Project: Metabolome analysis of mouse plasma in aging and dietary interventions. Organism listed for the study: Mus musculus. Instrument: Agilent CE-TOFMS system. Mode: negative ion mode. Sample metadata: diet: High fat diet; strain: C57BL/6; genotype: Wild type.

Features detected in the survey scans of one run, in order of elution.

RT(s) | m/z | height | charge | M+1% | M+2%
1423 | 62.027 | 2.6e3 | - | - | -
1423 | 61.920 | 1.3e3 | - | - | -
1424 | 60.618 | 3.4e3 | - | - | -
1424 | 61.682 | 1.5e3 | - | - | -
1426 | 121.495 | 1.7e3 | - | - | -
1427 | 120.542 | 3.7e3 | - | - | -
1428 | 60.921 | 2.6e3 | - | - | -
1428 | 194.988 | 2.1e3 | - | - | -
1429 | 118.755 | 1.6e3 | - | - | -
1430 | 121.945 | 1.4e3 | - | - | -
1430 | 59.922 | 8.1e3 | - | - | -
1430 | 120.172 | 7.3e3 | - | - | -
1430 | 60.184 | 6.7e3 | - | - | -
1430 | 61.117 | 2.9e3 | - | - | -
1430 | 118.463 | 1.9e3 | - | - | -
1430 | 72.993 | 1.3e3 | - | - | -
1431 | 94.991 | 1.8e3 | - | - | -
1431 | 92.559 | 1.8e3 | - | - | -
1431 | 124.035 | 1.7e3 | - | - | -
1432 | 120.447 | 4.1e3 | - | - | -
1432 | 61.094 | 3.0e3 | - | - | -
1432 | 106.021 | 1.9e3 | - | - | -
1432 | 118.704 | 1.7e3 | - | - | -
1433 | 60.156 | 7.3e3 | - | - | -
1433 | 58.883 | 4.2e3 | - | - | -
1434 | 123.989 | 2.0e3 | - | - | -
1434 | 118.748 | 1.6e3 | - | - | -
1434 | 61.773 | 1.5e3 | - | - | -
1434 | 60.220 | 5.9e3 | - | - | -
1436 | 122.086 | 1.5e3 | - | - | -
1436 | 60.935 | 2.7e3 | - | - | -
1437 | 59.895 | 8.1e3 | - | - | -
1437 | 60.166 | 6.8e3 | - | - | -
1437 | 92.363 | 3.0e3 | - | - | -
1437 | 121.304 | 2.1e3 | - | - | -
1437 | 61.422 | 2.0e3 | - | - | -
1437 | 121.329 | 1.9e3 | - | - | -
1437 | 121.874 | 1.4e3 | - | - | -
1437 | 89.027 | 1.4e3 | - | - | -
1438 | 60.794 | 2.8e3 | - | - | -
1438 | 92.195 | 4.7e3 | - | - | -
1439 | 120.319 | 4.8e3 | - | - | -
1439 | 144.995 | 1.9e3 | - | - | -
1439 | 150.043 | 1.3e3 | - | - | -
1440 | 61.783 | 1.5e3 | - | - | -
1440 | 92.313 | 3.5e3 | - | - | -
1440 | 120.868 | 2.7e3 | - | - | -
1440 | 121.175 | 2.3e3 | - | - | -
1441 | 60.600 | 3.5e3 | - | - | -
1441 | 152.058 | 1.5e3 | - | - | -
1442 | 194.983 | 2.5e3 | - | - | -
1442 | 61.879 | 1.4e3 | - | - | -
1442 | 58.971 | 4.4e3 | - | - | -
1442 | 144.991 | 1.9e3 | - | - | -
1442 | 94.995 | 1.5e3 | - | - | -
1443 | 60.292 | 5.4e3 | - | - | -
1443 | 92.268 | 4.0e3 | - | - | -
1443 | 118.261 | 2.1e3 | - | - | -
1444 | 120.938 | 2.6e3 | - | - | -
1445 | 94.016 | 4.8e3 | - | - | -
1445 | 92.357 | 3.1e3 | - | - | -
1445 | 121.303 | 2.1e3 | - | - | -
1445 | 123.993 | 1.8e3 | - | - | -
1446 | 118.932 | 1.7e3 | - | - | -
1447 | 124.034 | 1.5e3 | - | - | -
1448 | 59.949 | 7.7e3 | - | - | -
1448 | 60.845 | 2.7e3 | - | - | -
1448 | 118.090 | 1.9e3 | - | - | -
1448 | 60.754 | 3.0e3 | - | - | -
1448 | 118.286 | 2.1e3 | - | - | -
1449 | 60.699 | 3.1e3 | - | - | -
1449 | 120.907 | 2.5e3 | - | - | -
1449 | 144.995 | 2.1e3 | - | - | -
1450 | 106.025 | 1.8e3 | - | - | -
1450 | 121.823 | 1.4e3 | - | - | -
1450 | 122.046 | 2.6e3 | - | - | -
1450 | 118.406 | 1.9e3 | - | - | -
1450 | 118.603 | 1.7e3 | - | - | -
1451 | 92.190 | 4.9e3 | - | - | -
1451 | 120.958 | 2.4e3 | - | - | -
1451 | 118.172 | 2.0e3 | - | - | -
1451 | 61.299 | 1.9e3 | - | - | -
1451 | 118.920 | 1.7e3 | - | - | -
1452 | 60.165 | 7.2e3 | - | - | -
1452 | 60.953 | 2.4e3 | - | - | -
1452 | 120.881 | 2.5e3 | - | - | -
1452 | 92.648 | 1.5e3 | - | - | -
1453 | 123.989 | 1.6e3 | - | - | -
1454 | 118.666 | 1.6e3 | - | - | -
1454 | 194.989 | 2.4e3 | - | - | -
1454 | 118.970 | 1.9e3 | - | - | -
1455 | 119.847 | 8.0e3 | - | - | -
1455 | 58.909 | 4.0e3 | - | - | -
1455 | 92.480 | 2.4e3 | - | - | -
1455 | 118.882 | 1.6e3 | - | - | -
1456 | 120.638 | 3.3e3 | - | - | -
1456 | 121.291 | 2.1e3 | - | - | -
1456 | 124.039 | 1.6e3 | - | - | -
1457 | 120.319 | 4.8e3 | - | - | -
1458 | 118.122 | 1.9e3 | - | - | -
1459 | 60.618 | 3.6e3 | - | - | -
1460 | 59.959 | 7.5e3 | - | - | -
1460 | 60.184 | 6.5e3 | - | - | -
1460 | 58.896 | 4.0e3 | - | - | -
1460 | 124.035 | 1.6e3 | - | - | -
1461 | 194.983 | 2.5e3 | - | - | -
1461 | 61.714 | 1.6e3 | - | - | -
1461 | 118.862 | 1.5e3 | - | - | -
1461 | 58.722 | 4.4e3 | - | - | -
1461 | 61.089 | 3.2e3 | - | - | -
1461 | 121.316 | 2.1e3 | - | - | -
1461 | 106.021 | 1.8e3 | - | - | -
1461 | 61.773 | 1.4e3 | - | - | -
1462 | 61.144 | 2.5e3 | - | - | -
1462 | 121.239 | 2.2e3 | - | - | -
1463 | 120.172 | 7.3e3 | - | - | -
1463 | 92.162 | 5.7e3 | - | - | -
1463 | 60.790 | 2.8e3 | - | - | -
1463 | 61.691 | 1.6e3 | - | - | -
1463 | 118.053 | 2.0e3 | - | - | -
1464 | 144.991 | 2.1e3 | - | - | -
1465 | 58.753 | 4.4e3 | - | - | -
1465 | 120.645 | 3.4e3 | - | - | -
1465 | 144.995 | 2.0e3 | - | - | -
1465 | 123.990 | 1.6e3 | - | - | -
1465 | 118.679 | 1.7e3 | - | - | -
1465 | 61.920 | 1.4e3 | - | - | -
1466 | 58.718 | 4.3e3 | - | - | -
1466 | 60.953 | 2.5e3 | - | - | -
1466 | 92.688 | 1.5e3 | - | - | -
1467 | 60.184 | 6.5e3 | - | - | -
1467 | 58.758 | 4.4e3 | - | - | -
1467 | 120.817 | 2.8e3 | - | - | -
1467 | 121.470 | 1.8e3 | - | - | -
1467 | 60.265 | 5.7e3 | - | - | -
1467 | 120.855 | 2.7e3 | - | - | -
1467 | 118.755 | 1.6e3 | - | - | -
1467 | 121.791 | 1.4e3 | - | - | -
1467 | 62.112 | 1.4e3 | - | - | -
1468 | 60.202 | 6.2e3 | - | - | -
1468 | 60.220 | 6.1e3 | - | - | -
1468 | 89.026 | 1.5e3 | - | - | -
1469 | 94.017 | 4.6e3 | - | - | -
1469 | 60.482 | 4.1e3 | - | - | -
1469 | 77.023 | 1.8e3 | - | - | -
1469 | 120.907 | 2.5e3 | - | - | -
1469 | 61.345 | 2.0e3 | - | - | -
1470 | 682.032 | 1.4e3 | - | - | -
1471 | 60.166 | 6.7e3 | - | - | -
1471 | 58.651 | 4.0e3 | - | - | -
1472 | 61.591 | 1.7e3 | - | - | -
1472 | 94.992 | 1.6e3 | - | - | -
1473 | 94.015 | 4.4e3 | - | - | -
1473 | 118.970 | 1.7e3 | - | - | -
1473 | 92.638 | 1.5e3 | - | - | -
1473 | 123.991 | 1.3e3 | - | - | -
1473 | 58.941 | 4.5e3 | - | - | -
1474 | 58.745 | 4.2e3 | - | - | -
1474 | 72.995 | 1.4e3 | - | - | -
1475 | 60.672 | 3.2e3 | - | - | -
1475 | 120.843 | 2.7e3 | - | - | -
1475 | 60.854 | 2.6e3 | - | - | -
1475 | 92.491 | 2.0e3 | - | - | -
1475 | 106.021 | 1.7e3 | - | - | -
1476 | 119.988 | 6.0e3 | - | - | -
1477 | 61.231 | 2.4e3 | - | - | -
1477 | 118.654 | 1.7e3 | - | - | -
1478 | 121.278 | 2.1e3 | - | - | -
1478 | 118.072 | 2.0e3 | - | - | -
1479 | 60.468 | 4.2e3 | - | - | -
1479 | 120.734 | 3.1e3 | - | - | -
1479 | 118.964 | 1.7e3 | - | - | -
1479 | 118.895 | 1.4e3 | - | - | -
1479 | 119.853 | 7.8e3 | - | - | -
1479 | 120.281 | 5.2e3 | - | - | -
1479 | 58.807 | 4.2e3 | - | - | -
1479 | 118.679 | 1.8e3 | - | - | -
1479 | 118.818 | 1.6e3 | - | - | -
1480 | 119.872 | 7.8e3 | - | - | -
1480 | 94.014 | 4.2e3 | - | - | -
1480 | 120.945 | 2.4e3 | - | - | -
1481 | 61.153 | 2.3e3 | - | - | -
1481 | 120.958 | 2.3e3 | - | - | -
1481 | 121.669 | 1.6e3 | - | - | -
1481 | 61.258 | 2.3e3 | - | - | -
1482 | 60.645 | 3.3e3 | - | - | -
1482 | 94.992 | 1.6e3 | - | - | -
1483 | 118.021 | 1.8e3 | - | - | -
1483 | 61.591 | 1.7e3 | - | - | -
1483 | 118.185 | 2.0e3 | - | - | -
1484 | 58.971 | 4.3e3 | - | - | -
1484 | 118.173 | 1.9e3 | - | - | -
1485 | 120.881 | 2.6e3 | - | - | -
1485 | 58.749 | 4.5e3 | - | - | -
1485 | 92.223 | 4.2e3 | - | - | -
1485 | 94.018 | 4.2e3 | - | - | -
1485 | 118.926 | 1.8e3 | - | - | -
1486 | 60.410 | 4.6e3 | - | - | -
1486 | 194.989 | 2.3e3 | - | - | -
1487 | 60.166 | 7.2e3 | - | - | -
1487 | 180.080 | 2.0e3 | - | - | -
1487 | 121.393 | 1.8e3 | - | - | -
1488 | 120.249 | 5.4e3 | - | - | -
1489 | 120.280 | 5.2e3 | - | - | -
1490 | 58.914 | 4.1e3 | - | - | -
1490 | 120.785 | 2.9e3 | - | - | -
1490 | 92.402 | 2.7e3 | - | - | -
1490 | 118.160 | 2.0e3 | - | - | -
1491 | 94.015 | 4.7e3 | - | - | -
1491 | 60.953 | 2.5e3 | - | - | -
1491 | 121.740 | 1.5e3 | - | - | -
1491 | 121.843 | 1.4e3 | - | - | -
1492 | 120.172 | 7.2e3 | - | - | -
1493 | 60.238 | 6.1e3 | - | - | -
1493 | 60.745 | 3.1e3 | - | - | -
1493 | 121.227 | 2.3e3 | - | - | -
1493 | 58.941 | 4.7e3 | - | - | -
1493 | 58.918 | 4.2e3 | - | - | -
1493 | 144.995 | 2.1e3 | - | - | -
1494 | 59.927 | 7.7e3 | - | - | -
1494 | 118.755 | 1.7e3 | - | - | -
1495 | 60.491 | 4.1e3 | - | - | -
1495 | 60.890 | 2.6e3 | - | - | -
1495 | 61.194 | 2.4e3 | - | - | -
1495 | 124.035 | 1.7e3 | - | - | -
1496 | 59.913 | 8.3e3 | - | - | -
1496 | 62.027 | 2.4e3 | - | - | -
1497 | 118.305 | 2.0e3 | - | - | -
1497 | 121.586 | 1.7e3 | - | - | -
1497 | 77.023 | 1.6e3 | - | - | -
1497 | 91.036 | 1.5e3 | - | - | -
1497 | 60.310 | 5.6e3 | - | - | -
1497 | 120.325 | 4.9e3 | - | - | -
1497 | 58.842 | 4.1e3 | - | - | -
1497 | 194.989 | 2.4e3 | - | - | -
1497 | 120.958 | 2.3e3 | - | - | -
1498 | 121.438 | 1.9e3 | - | - | -
1499 | 60.184 | 7.0e3 | - | - | -
1499 | 61.673 | 1.6e3 | - | - | -
1500 | 92.162 | 5.7e3 | - | - | -
1500 | 94.018 | 4.4e3 | - | - | -
1501 | 60.229 | 6.0e3 | - | - | -
1501 | 118.451 | 1.9e3 | - | - | -
1501 | 134.043 | 3.0e3 | - | - | -
1501 | 60.808 | 2.8e3 | - | - | -
1501 | 682.021 | 1.6e3 | - | - | -
1502 | 60.373 | 4.8e3 | - | - | -
1502 | 120.843 | 2.6e3 | - | - | -
1502 | 61.500 | 1.7e3 | - | - | -
1502 | 73.029 | 1.4e3 | - | - | -
1503 | 92.190 | 4.9e3 | - | - | -
1503 | 58.793 | 4.5e3 | - | - | -
1503 | 60.654 | 3.5e3 | - | - | -
1503 | 92.313 | 3.4e3 | - | - | -
1503 | 62.028 | 2.8e3 | - | - | -
1504 | 61.185 | 2.5e3 | - | - | -
1504 | 61.217 | 2.3e3 | - | - | -
1505 | 60.166 | 7.1e3 | - | - | -
1505 | 119.988 | 6.0e3 | - | - | -
1505 | 106.025 | 1.6e3 | - | - | -
1505 | 61.737 | 1.5e3 | - | - | -
1505 | 106.021 | 1.8e3 | - | - | -
1505 | 118.034 | 1.7e3 | - | - | -
1506 | 60.487 | 4.0e3 | - | - | -
1506 | 60.736 | 3.0e3 | - | - | -
1506 | 60.826 | 2.8e3 | - | - | -
1506 | 121.457 | 1.8e3 | - | - | -
1507 | 58.624 | 3.7e3 | - | - | -
1507 | 121.496 | 1.7e3 | - | - | -
1507 | 118.805 | 1.6e3 | - | - | -
1507 | 144.991 | 2.1e3 | - | - | -
1508 | 61.677 | 1.7e3 | - | - | -
1508 | 118.933 | 1.7e3 | - | - | -
1509 | 123.989 | 2.1e3 | - | - | -
1509 | 119.936 | 6.7e3 | - | - | -
1510 | 58.918 | 4.0e3 | - | - | -
1511 | 77.021 | 1.5e3 | - | - | -
1511 | 60.509 | 4.2e3 | - | - | -
1511 | 92.291 | 3.4e3 | - | - | -
1511 | 92.430 | 2.4e3 | - | - | -
1511 | 120.958 | 2.3e3 | - | - | -
1511 | 121.355 | 2.1e3 | - | - | -
1512 | 124.035 | 1.8e3 | - | - | -
1512 | 89.024 | 1.4e3 | - | - | -
1513 | 61.194 | 2.5e3 | - | - | -
1513 | 61.112 | 3.0e3 | - | - | -
1513 | 61.335 | 2.2e3 | - | - | -
1514 | 60.184 | 6.8e3 | - | - | -
1514 | 121.559 | 1.7e3 | - | - | -
1515 | 61.746 | 1.5e3 | - | - | -
1515 | 58.851 | 4.2e3 | - | - | -
1515 | 94.992 | 1.7e3 | - | - | -
1515 | 118.856 | 1.6e3 | - | - | -
1515 | 121.637 | 1.6e3 | - | - | -
1515 | 61.957 | 1.3e3 | - | - | -
1516 | 94.016 | 4.8e3 | - | - | -
1516 | 58.802 | 4.2e3 | - | - | -
1516 | 62.061 | 1.4e3 | - | - | -
1516 | 89.028 | 1.3e3 | - | - | -
1517 | 118.786 | 1.6e3 | - | - | -
1517 | 124.039 | 1.5e3 | - | - | -
1519 | 58.776 | 4.3e3 | - | - | -
1519 | 120.574 | 3.5e3 | - | - | -
1519 | 120.178 | 7.3e3 | - | - | -
1519 | 682.023 | 1.6e3 | - | - | -
1520 | 120.549 | 3.6e3 | - | - | -
1520 | 62.028 | 2.5e3 | - | - | -
1521 | 121.316 | 2.0e3 | - | - | -
1521 | 73.031 | 1.4e3 | - | - | -
1521 | 61.883 | 1.4e3 | - | - | -
1521 | 123.989 | 1.8e3 | - | - | -
1521 | 61.774 | 1.4e3 | - | - | -
1522 | 61.090 | 3.0e3 | - | - | -
1522 | 61.217 | 2.4e3 | - | - | -
1522 | 144.995 | 2.1e3 | - | - | -
1522 | 92.671 | 1.5e3 | - | - | -
1523 | 98.972 | 1.3e3 | - | - | -
1523 | 61.472 | 1.8e3 | - | - | -
1523 | 121.611 | 1.5e3 | - | - | -
1524 | 60.926 | 2.5e3 | - | - | -
1525 | 58.704 | 4.2e3 | - | - | -
1525 | 58.740 | 4.2e3 | - | - | -
1526 | 60.536 | 3.9e3 | - | - | -
1526 | 120.523 | 3.9e3 | - | - | -
1527 | 120.172 | 6.9e3 | - | - | -
1527 | 121.778 | 1.4e3 | - | - | -
1527 | 60.908 | 2.5e3 | - | - | -
1527 | 91.037 | 1.5e3 | - | - | -
1528 | 119.860 | 8.1e3 | - | - | -
1528 | 60.184 | 7.0e3 | - | - | -
1528 | 61.117 | 2.7e3 | - | - | -
1529 | 120.613 | 3.2e3 | - | - | -
1530 | 92.436 | 2.4e3 | - | - | -
1530 | 61.308 | 2.2e3 | - | - | -
1530 | 118.704 | 1.6e3 | - | - | -
1531 | 121.162 | 2.6e3 | - | - | -
1531 | 144.995 | 2.4e3 | - | - | -
1531 | 118.780 | 1.7e3 | - | - | -
1531 | 60.944 | 2.6e3 | - | - | -
1531 | 121.201 | 2.3e3 | - | - | -
1531 | 144.991 | 2.2e3 | - | - | -
1532 | 121.618 | 1.7e3 | - | - | -
1533 | 120.996 | 2.3e3 | - | - | -
1533 | 123.993 | 1.7e3 | - | - | -
1533 | 118.818 | 1.6e3 | - | - | -
1535 | 60.238 | 5.9e3 | - | - | -
1535 | 61.281 | 2.0e3 | - | - | -
1535 | 118.337 | 1.9e3 | - | - | -
1535 | 94.991 | 1.5e3 | - | - | -
1535 | 60.351 | 5.3e3 | - | - | -
1536 | 92.717 | 1.5e3 | - | - | -
1536 | 121.907 | 1.4e3 | - | - | -
1537 | 118.066 | 1.8e3 | - | - | -
1537 | 121.932 | 1.4e3 | - | - | -
1538 | 60.148 | 7.3e3 | - | - | -
1538 | 61.094 | 3.3e3 | - | - | -
1538 | 106.025 | 1.8e3 | - | - | -
1538 | 92.677 | 1.4e3 | - | - | -
1539 | 120.210 | 6.1e3 | - | - | -
1539 | 92.190 | 4.8e3 | - | - | -
1539 | 92.403 | 2.7e3 | - | - | -
1539 | 118.198 | 2.0e3 | - | - | -
1539 | 294.981 | 2.0e3 | - | - | -
1539 | 92.603 | 1.7e3 | - | - | -
1540 | 59.954 | 7.7e3 | - | - | -
1540 | 92.218 | 4.3e3 | - | - | -
1540 | 92.396 | 2.6e3 | - | - | -
1540 | 61.390 | 2.0e3 | - | - | -
1540 | 61.673 | 1.5e3 | - | - | -
1541 | 58.450 | 1.4e3 | - | - | -
1541 | 65.999 | 1.4e3 | - | - | -
1542 | 60.373 | 5.0e3 | - | - | -
1542 | 118.135 | 1.9e3 | - | - | -
1543 | 60.220 | 6.0e3 | - | - | -
1543 | 120.689 | 3.2e3 | - | - | -
1543 | 60.283 | 5.6e3 | - | - | -
1543 | 58.793 | 4.2e3 | - | - | -
1543 | 120.651 | 3.1e3 | - | - | -
1543 | 118.964 | 1.6e3 | - | - | -
1544 | 58.976 | 4.3e3 | - | - | -
1544 | 121.868 | 1.4e3 | - | - | -
1545 | 60.184 | 6.9e3 | - | - | -
1545 | 72.994 | 1.3e3 | - | - | -
1546 | 60.166 | 7.1e3 | - | - | -
1546 | 106.021 | 1.6e3 | - | - | -
1547 | 61.089 | 3.2e3 | - | - | -
1547 | 118.413 | 1.8e3 | - | - | -
1547 | 92.559 | 1.7e3 | - | - | -
1547 | 121.522 | 1.7e3 | - | - | -
1547 | 118.717 | 1.6e3 | - | - | -
1547 | 60.804 | 3.0e3 | - | - | -
1547 | 144.995 | 2.3e3 | - | - | -
1547 | 118.198 | 2.0e3 | - | - | -
1547 | 682.027 | 1.7e3 | - | - | -
1548 | 58.621 | 3.7e3 | - | - | -
1548 | 60.654 | 3.4e3 | - | - | -
1548 | 120.997 | 2.4e3 | - | - | -
1548 | 118.514 | 1.8e3 | - | - | -
1548 | 124.040 | 1.5e3 | - | - | -
1548 | 62.135 | 1.3e3 | - | - | -
